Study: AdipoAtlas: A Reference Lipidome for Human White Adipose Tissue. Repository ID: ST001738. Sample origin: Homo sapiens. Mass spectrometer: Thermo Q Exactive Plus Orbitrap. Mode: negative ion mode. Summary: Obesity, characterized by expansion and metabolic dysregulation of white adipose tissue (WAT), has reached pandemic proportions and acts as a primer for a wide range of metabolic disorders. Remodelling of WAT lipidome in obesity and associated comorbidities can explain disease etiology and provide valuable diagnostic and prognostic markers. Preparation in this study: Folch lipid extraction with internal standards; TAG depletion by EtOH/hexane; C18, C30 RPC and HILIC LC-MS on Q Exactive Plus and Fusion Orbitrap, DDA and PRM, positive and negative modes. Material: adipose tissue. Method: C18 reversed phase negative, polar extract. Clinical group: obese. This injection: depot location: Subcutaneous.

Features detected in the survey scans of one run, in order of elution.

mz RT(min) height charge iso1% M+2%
195.139 2.33 2.1e5 1 12 -
395.244 2.33 1.7e5 1 22 -
307.116 2.33 7.8e4 - - -
201.150 2.38 3.8e4 - - -
160.976 2.38 5.8e4 - - -
126.881 2.43 8.7e4 - - -
170.871 2.45 9.6e4 - - -
227.129 2.45 5.1e4 - - -
210.950 2.45 3.4e4 - - -
206.973 2.47 1.0e6 - - -
194.082 2.50 1.5e5 1 14 -
160.976 2.50 6.1e4 - - -
172.868 2.53 6.2e4 - - -
162.839 2.55 1.3e5 - - -
230.766 2.58 8.7e4 - - -
232.764 2.61 9.9e4 - - -
234.761 2.61 7.4e4 - - -
456.861 2.61 6.1e4 - - -
299.919 2.61 3.6e4 - - -
249.150 2.62 5.3e4 - - -
311.223 2.65 4.4e4 - - -
160.842 2.71 1.3e5 - - -
267.196 2.71 1.0e5 1 24 -
313.238 2.71 3.7e4 - - -
293.087 2.72 6.1e4 - - -
189.931 2.72 3.3e4 - - -
311.186 2.78 4.2e4 - - -
327.994 2.79 3.0e4 - - -
286.051 2.81 7.8e4 - - -
291.103 2.82 4.0e4 - - -
128.878 2.83 5.7e4 - - -
307.158 2.83 6.8e4 1 18 -
157.123 2.86 6.7e4 - - -
297.153 2.88 2.3e5 - - -
401.123 2.88 1.3e5 1 18 -
469.110 2.88 8.2e4 - - -
385.097 2.88 3.2e4 - - -
350.125 2.89 1.3e5 1 15 -
395.106 2.89 6.8e4 1 16 -
537.098 2.89 3.3e4 - - -
266.147 2.89 3.1e4 - - -
333.135 2.90 5.4e5 1 14 5
463.093 2.90 4.6e4 - - -
531.081 2.90 3.3e4 - - -
187.861 2.90 3.2e4 - - -
323.106 2.91 9.8e4 1 13 37
298.156 2.91 4.3e4 - - -
437.254 2.95 1.6e5 1 29 -
293.139 3.05 4.8e4 - - -
171.139 3.07 4.1e4 - - -
206.973 3.11 8.8e5 - - -
239.165 3.11 3.3e4 - - -
660.168 3.13 4.2e4 - - -
160.976 3.15 6.8e4 - - -
104.947 3.15 5.9e4 - - -
204.957 3.16 4.2e4 - - -
277.181 3.19 1.1e5 1 19 -
239.067 3.19 9.2e4 - - -
322.166 3.19 4.0e4 - - -
524.849 3.22 4.5e4 - - -
328.904 3.24 5.5e4 - - -
295.174 3.31 3.1e4 - - -
416.106 3.33 3.2e4 - - -
160.976 3.34 6.7e4 - - -
339.218 3.41 3.4e4 - - -
206.973 3.42 8.8e5 - - -
310.931 3.42 4.3e5 - - -
501.100 3.42 5.4e4 - - -
164.836 3.42 4.4e4 - - -
295.228 3.48 4.6e4 - - -
294.953 3.50 1.2e5 - - -
450.926 3.50 1.0e5 1 17 -
234.158 3.51 2.0e5 - - -
160.976 3.53 7.3e4 - - -
313.164 3.57 3.9e4 - - -
311.169 3.58 8.3e5 - - -
379.156 3.58 9.9e4 - - -
303.154 3.58 7.6e4 1 19 -
247.170 3.58 6.0e4 1 17 -
216.937 3.58 4.5e4 - - -
447.143 3.58 3.3e4 - - -
394.296 3.59 6.4e4 1 28 -
300.067 3.60 3.1e4 - - -
160.976 3.61 7.9e4 - - -
433.267 3.62 3.5e4 - - -
312.172 3.63 1.4e5 - - -
206.973 3.65 8.5e5 - - -
479.265 3.65 3.5e4 - - -
310.177 3.69 9.8e4 - - -
377.161 3.69 7.4e4 1 20 -
309.174 3.72 6.2e5 - - -
291.160 3.72 5.1e4 - - -
415.318 3.72 4.4e4 - - -
315.254 3.73 1.1e5 1 21 -
160.976 3.73 7.7e4 - - -
271.228 3.74 4.0e4 - - -
325.202 3.76 1.6e5 1 20 -
206.973 3.77 8.9e5 - - -
160.976 3.89 7.4e4 - - -
481.365 3.89 4.5e4 1 29 -
477.293 3.89 4.0e4 - - -
311.223 4.05 3.3e4 - - -
521.319 4.05 3.1e4 - - -
216.937 4.06 4.2e4 - - -
353.200 4.10 3.5e5 1 17 -
295.228 4.10 1.6e5 1 22 -
221.155 4.10 6.5e4 1 17 -
421.188 4.11 4.2e4 - - -
277.181 4.20 2.1e5 1 20 -
293.212 4.20 3.6e4 - - -
160.976 4.31 8.4e4 - - -
397.226 4.34 2.1e5 1 19 -
489.214 4.34 3.9e4 - - -
206.973 4.35 8.0e5 - - -
421.227 4.35 3.0e5 1 22 5
339.218 4.37 6.3e4 - - -
234.150 4.40 3.3e4 - - -
325.184 4.41 9.9e5 1 18 4
461.159 4.42 4.6e4 - - -
393.172 4.43 1.3e5 - - -
256.955 4.46 1.5e5 - - -
172.958 4.48 3.5e4 - - -
441.253 4.49 8.5e4 1 26 -
250.145 4.50 9.4e5 1 15 -
170.833 4.50 6.1e4 - - -
168.836 4.52 4.4e4 - - -
485.279 4.56 3.8e4 - - -
361.167 4.59 1.3e5 1 18 -
293.179 4.60 8.5e5 1 16 5
297.243 4.60 1.3e5 1 23 -
429.154 4.60 3.8e4 - - -
160.976 4.61 8.4e4 - - -
378.157 4.61 3.1e4 - - -
538.315 4.63 5.2e4 - - -
319.228 4.65 9.8e4 1 25 -
357.207 4.84 2.3e5 1 20 -
666.060 4.84 7.7e4 1 44 -
371.223 4.84 7.2e4 1 22 -
160.976 4.88 8.7e4 - - -
134.875 4.90 5.0e4 - - -
289.181 4.90 3.5e4 - - -
423.140 4.91 3.6e4 - - -
386.249 4.92 8.8e4 1 19 -
414.244 4.93 1.5e5 1 22 -
511.185 4.93 3.2e4 - - -
443.198 4.94 6.2e4 - - -
249.150 4.97 1.2e5 1 16 -
136.872 4.98 6.3e4 - - -
433.169 4.98 5.9e4 1 26 -
321.243 5.03 3.7e4 - - -
588.331 5.04 2.1e5 1 31 -
172.830 5.04 3.8e4 - - -
433.281 5.06 4.6e4 1 33 -
422.328 5.06 4.2e4 - - -
345.228 5.09 6.5e4 1 23 -
389.255 5.09 6.0e4 - - -
257.176 5.12 1.1e5 1 16 -
385.141 5.13 4.2e4 - - -
500.278 5.14 1.5e5 1 30 -
564.331 5.19 3.3e5 - - -
565.334 5.23 9.2e4 1 19 -
476.278 5.23 3.6e4 - - -
632.318 5.24 4.1e4 1 35 -
226.918 5.26 4.1e4 - - -
295.228 5.26 6.7e4 - - -
347.171 5.27 7.1e4 - - -
475.175 5.32 3.3e4 - - -
339.200 5.32 6.8e5 1 20 5
264.160 5.32 2.2e5 1 16 -
215.868 5.32 9.5e4 - - -
407.187 5.32 8.0e4 1 29 -
125.873 5.32 5.0e4 - - -
309.186 5.34 5.2e4 1 31 -
207.837 5.36 4.1e4 - - -
217.865 5.41 6.5e4 - - -
160.976 5.46 8.1e4 - - -
216.937 5.47 5.1e4 - - -
271.228 5.48 7.3e4 - - -
180.912 5.50 3.3e4 - - -
405.193 5.51 4.7e4 - - -
160.976 5.52 7.7e4 - - -
337.205 5.53 3.4e5 1 17 -
358.260 5.53 3.6e4 - - -
328.098 5.55 3.2e4 - - -
160.976 5.64 8.3e4 - - -
242.943 5.64 1.0e6 - - -
372.275 5.64 4.6e5 1 23 -
362.247 5.64 8.3e4 - - -
230.766 5.65 9.4e4 - - -
243.953 5.68 3.1e4 - - -
178.978 5.71 1.1e6 - - -
387.156 5.72 4.4e4 - - -
216.937 5.73 5.0e4 - - -
127.870 5.75 3.8e4 - - -
160.976 5.76 8.1e4 - - -
416.374 5.77 3.4e4 - - -
232.764 5.79 9.9e4 - - -
429.159 5.81 5.1e4 - - -
299.201 5.82 1.3e5 - - -
367.189 5.82 1.1e5 1 23 -
